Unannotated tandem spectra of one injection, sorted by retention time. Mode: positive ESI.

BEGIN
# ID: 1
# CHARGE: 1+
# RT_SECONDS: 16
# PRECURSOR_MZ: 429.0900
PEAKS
85.029; 48
98.975; 42
158.997; 72
161.012; 79
173.012; 130
185.012; 45
191.023; 51
203.023; 230
221.033; 90
239.044; 131
263.044; 145
281.054; 137
383.086; 999
384.090; 156
401.097; 56
END

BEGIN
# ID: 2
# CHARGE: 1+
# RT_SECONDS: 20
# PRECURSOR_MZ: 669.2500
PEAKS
69.034; 326
83.049; 75
85.029; 293
97.028; 49
99.044; 55
111.044; 114
127.039; 92
129.055; 303
145.050; 120
147.065; 250
165.076; 268
183.086; 999
184.090; 65
END

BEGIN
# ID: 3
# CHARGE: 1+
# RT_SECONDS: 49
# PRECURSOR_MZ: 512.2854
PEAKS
259.142; 180
276.132; 999
277.135; 113
END

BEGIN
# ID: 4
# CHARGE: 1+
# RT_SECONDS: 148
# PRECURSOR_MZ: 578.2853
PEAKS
70.065; 47
72.081; 331
86.097; 48
206.118; 511
207.121; 59
223.144; 125
277.191; 259
278.194; 44
294.217; 999
295.221; 159
END

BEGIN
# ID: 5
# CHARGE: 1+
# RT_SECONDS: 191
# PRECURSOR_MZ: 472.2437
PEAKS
124.076; 55
168.066; 58
180.102; 999
181.105; 96
303.170; 281
304.173; 52
315.232; 47
333.242; 44
347.161; 281
348.164; 57
END

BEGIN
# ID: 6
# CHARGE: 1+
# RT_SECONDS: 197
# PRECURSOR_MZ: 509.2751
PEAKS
144.081; 277
168.102; 137
180.102; 999
181.106; 91
217.097; 105
293.186; 71
305.185; 62
END

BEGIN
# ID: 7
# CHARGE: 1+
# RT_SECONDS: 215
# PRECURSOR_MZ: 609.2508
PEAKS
124.076; 105
136.112; 112
180.102; 999
181.106; 118
259.181; 73
303.170; 403
304.173; 80
393.210; 43
411.221; 153
429.232; 366
430.235; 100
447.242; 406
448.246; 110
465.253; 47
509.188; 63
527.198; 194
528.202; 54
545.209; 318
546.213; 102
563.221; 197
564.223; 55
END

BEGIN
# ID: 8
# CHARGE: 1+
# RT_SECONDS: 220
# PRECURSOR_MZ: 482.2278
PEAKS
106.065; 93
148.076; 80
166.086; 91
180.102; 130
285.160; 168
313.154; 999
314.157; 205
411.289; 40
END

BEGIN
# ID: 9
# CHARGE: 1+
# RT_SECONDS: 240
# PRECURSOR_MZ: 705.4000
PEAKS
180.102; 153
337.178; 355
353.173; 230
355.188; 999
355.260; 52
356.191; 245
357.203; 288
358.207; 46
371.183; 678
372.188; 214
373.199; 634
374.203; 163
375.214; 65
END

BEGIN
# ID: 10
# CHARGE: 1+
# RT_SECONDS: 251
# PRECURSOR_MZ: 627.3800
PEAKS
150.092; 145
180.102; 88
192.102; 599
193.106; 52
210.113; 999
211.117; 81
335.196; 338
336.199; 50
END

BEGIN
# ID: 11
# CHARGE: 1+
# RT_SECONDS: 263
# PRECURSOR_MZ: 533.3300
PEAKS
69.070; 505
81.070; 899
83.086; 615
85.064; 393
93.070; 528
95.049; 463
95.086; 978
104.107; 597
105.070; 465
107.086; 749
109.101; 999
121.101; 610
133.101; 399
137.133; 394
147.117; 634
159.117; 517
161.133; 512
168.102; 572
180.103; 854
196.126; 408
287.250; 508
383.331; 805
403.144; 471
447.243; 829
514.353; 585
515.338; 743
END

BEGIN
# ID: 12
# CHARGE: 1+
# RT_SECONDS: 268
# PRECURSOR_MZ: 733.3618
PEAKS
108.081; 96
126.092; 130
150.091; 999
151.095; 95
166.069; 271
168.048; 175
168.102; 221
180.102; 69
210.058; 228
233.165; 122
275.175; 987
276.178; 169
291.152; 89
293.186; 427
294.189; 68
335.143; 225
349.143; 68
627.321; 133
END

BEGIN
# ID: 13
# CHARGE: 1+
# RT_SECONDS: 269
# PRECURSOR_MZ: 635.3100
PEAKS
164.048; 40
180.102; 182
224.060; 201
242.070; 59
331.136; 200
343.141; 89
349.144; 999
350.147; 168
367.155; 269
368.158; 42
385.144; 77
456.217; 98
510.227; 167
511.230; 51
635.317; 77
END

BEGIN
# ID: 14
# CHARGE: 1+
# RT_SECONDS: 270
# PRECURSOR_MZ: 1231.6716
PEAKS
180.102; 42
224.060; 97
331.133; 128
349.144; 999
350.147; 105
367.155; 274
385.144; 98
456.218; 72
510.228; 120
635.312; 49
END

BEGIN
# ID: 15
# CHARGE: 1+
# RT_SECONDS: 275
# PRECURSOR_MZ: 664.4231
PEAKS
109.101; 45
203.107; 179
271.207; 93
285.185; 543
286.188; 123
299.201; 199
334.237; 240
348.218; 999
349.223; 158
END

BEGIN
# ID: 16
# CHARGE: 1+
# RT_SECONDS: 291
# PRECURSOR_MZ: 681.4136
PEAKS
315.194; 57
345.180; 51
363.191; 999
364.194; 185
381.201; 187
382.203; 54
END

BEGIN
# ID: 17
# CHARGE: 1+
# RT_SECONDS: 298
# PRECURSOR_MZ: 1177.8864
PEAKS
195.138; 40
215.180; 52
339.269; 115
357.279; 999
358.283; 172
375.290; 60
END

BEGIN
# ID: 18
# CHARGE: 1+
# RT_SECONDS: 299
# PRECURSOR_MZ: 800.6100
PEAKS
213.164; 41
319.242; 55
337.253; 355
338.256; 82
355.264; 999
356.267; 283
357.279; 188
358.282; 44
373.274; 593
374.278; 170
408.311; 671
409.314; 185
END

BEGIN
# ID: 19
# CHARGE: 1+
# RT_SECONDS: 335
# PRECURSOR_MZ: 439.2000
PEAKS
57.069; 65
57.072; 88
71.088; 110
85.103; 90
89.056; 149
89.062; 581
95.088; 62
109.103; 82
133.088; 420
173.133; 54
177.112; 72
186.065; 184
187.073; 89
239.149; 365
240.152; 58
277.213; 442
307.114; 125
313.088; 93
325.125; 227
326.128; 56
327.140; 67
331.099; 103
371.131; 79
398.178; 143
416.188; 999
417.192; 287
421.356; 61
439.202; 62
END

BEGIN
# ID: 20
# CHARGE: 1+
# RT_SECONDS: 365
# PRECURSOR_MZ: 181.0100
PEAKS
82.029; 66
98.060; 49
98.961; 109
116.972; 999
117.980; 46
121.076; 46
123.056; 52
126.066; 88
136.087; 112
139.087; 83
139.098; 171
139.988; 861
140.082; 216
140.996; 140
141.066; 151
163.086; 43
163.098; 47
164.082; 487
END

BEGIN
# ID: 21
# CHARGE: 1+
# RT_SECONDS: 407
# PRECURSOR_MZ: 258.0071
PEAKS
87.977; 999
90.977; 195
104.008; 710
105.004; 77
147.014; 123
190.020; 243
END

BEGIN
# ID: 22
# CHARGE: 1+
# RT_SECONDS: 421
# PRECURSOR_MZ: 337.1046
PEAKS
60.000; 69
62.982; 67
64.978; 457
89.931; 85
90.977; 999
132.987; 180
155.068; 80
158.964; 644
158.985; 67
163.058; 86
184.888; 149
226.953; 336
337.104; 694
END

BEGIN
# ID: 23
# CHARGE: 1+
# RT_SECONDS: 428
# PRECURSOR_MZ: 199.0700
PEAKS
74.097; 99
90.977; 999
117.022; 48
139.087; 51
158.154; 66
182.048; 134
END

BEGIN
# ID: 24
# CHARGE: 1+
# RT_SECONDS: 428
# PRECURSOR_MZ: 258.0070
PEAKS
80.948; 56
87.977; 999
90.977; 167
104.008; 681
105.004; 103
120.987; 50
147.014; 141
190.020; 235
END

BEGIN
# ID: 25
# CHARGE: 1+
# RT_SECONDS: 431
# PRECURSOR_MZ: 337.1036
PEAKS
64.978; 255
67.988; 40
90.977; 999
91.096; 49
154.828; 42
158.965; 503
184.890; 70
226.952; 405
296.150; 62
337.104; 425
END

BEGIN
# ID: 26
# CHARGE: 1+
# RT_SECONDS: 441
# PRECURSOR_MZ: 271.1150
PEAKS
64.978; 25
90.977; 99
124.087; 60
133.983; 56
135.003; 536
148.087; 62
162.998; 426
184.889; 77
230.141; 385
231.124; 189
271.115; 999
END

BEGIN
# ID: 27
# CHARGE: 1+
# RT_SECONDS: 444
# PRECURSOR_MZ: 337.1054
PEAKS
64.978; 137
90.977; 999
132.987; 46
158.964; 523
184.889; 116
226.952; 322
337.106; 281
END

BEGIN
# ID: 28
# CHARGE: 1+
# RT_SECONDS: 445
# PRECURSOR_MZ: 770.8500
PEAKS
90.977; 606
133.962; 56
158.964; 550
201.908; 64
226.952; 999
249.835; 63
325.279; 65
345.765; 62
362.926; 85
441.260; 71
659.790; 74
740.145; 72
END

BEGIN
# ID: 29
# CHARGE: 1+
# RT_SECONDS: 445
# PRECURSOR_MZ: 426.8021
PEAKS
64.978; 161
90.977; 999
162.998; 74
187.015; 47
END

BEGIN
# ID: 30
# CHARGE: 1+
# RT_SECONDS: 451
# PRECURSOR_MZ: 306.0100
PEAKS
64.978; 84
90.977; 195
101.071; 70
170.030; 999
170.964; 69
171.034; 71
END

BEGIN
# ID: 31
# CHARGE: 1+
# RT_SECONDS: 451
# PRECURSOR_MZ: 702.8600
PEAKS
90.977; 515
158.964; 495
162.998; 44
226.952; 999
294.938; 51
362.926; 150
END

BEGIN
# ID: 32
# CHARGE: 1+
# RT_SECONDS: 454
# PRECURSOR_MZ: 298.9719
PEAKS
87.977; 79
90.977; 389
104.008; 44
135.003; 49
162.998; 999
164.002; 53
184.889; 116
190.020; 52
230.985; 82
END

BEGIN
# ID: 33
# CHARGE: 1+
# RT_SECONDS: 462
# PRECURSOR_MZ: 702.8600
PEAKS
90.977; 499
158.964; 542
226.952; 999
294.939; 44
362.927; 130
END

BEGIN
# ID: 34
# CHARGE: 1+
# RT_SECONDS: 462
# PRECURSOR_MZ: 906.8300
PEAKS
90.977; 392
158.964; 468
226.952; 999
362.927; 168
430.914; 99
END

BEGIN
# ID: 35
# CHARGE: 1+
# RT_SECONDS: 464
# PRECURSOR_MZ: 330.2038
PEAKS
57.935; 91
124.087; 377
148.087; 77
165.114; 362
166.098; 89
182.889; 108
199.891; 70
204.873; 198
207.124; 500
208.128; 57
208.884; 179
222.884; 90
226.878; 452
226.895; 116
236.878; 114
244.889; 401
248.862; 59
254.888; 84
264.873; 434
265.874; 85
266.873; 999
282.883; 190
283.885; 51
284.884; 619
289.889; 57
END

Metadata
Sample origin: Rattus norvegicus
MS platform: Q Exactive
Preparation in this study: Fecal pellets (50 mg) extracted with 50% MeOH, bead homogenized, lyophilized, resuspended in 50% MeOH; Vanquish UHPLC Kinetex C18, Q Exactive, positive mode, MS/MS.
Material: feces
Study: ONR RatStudy
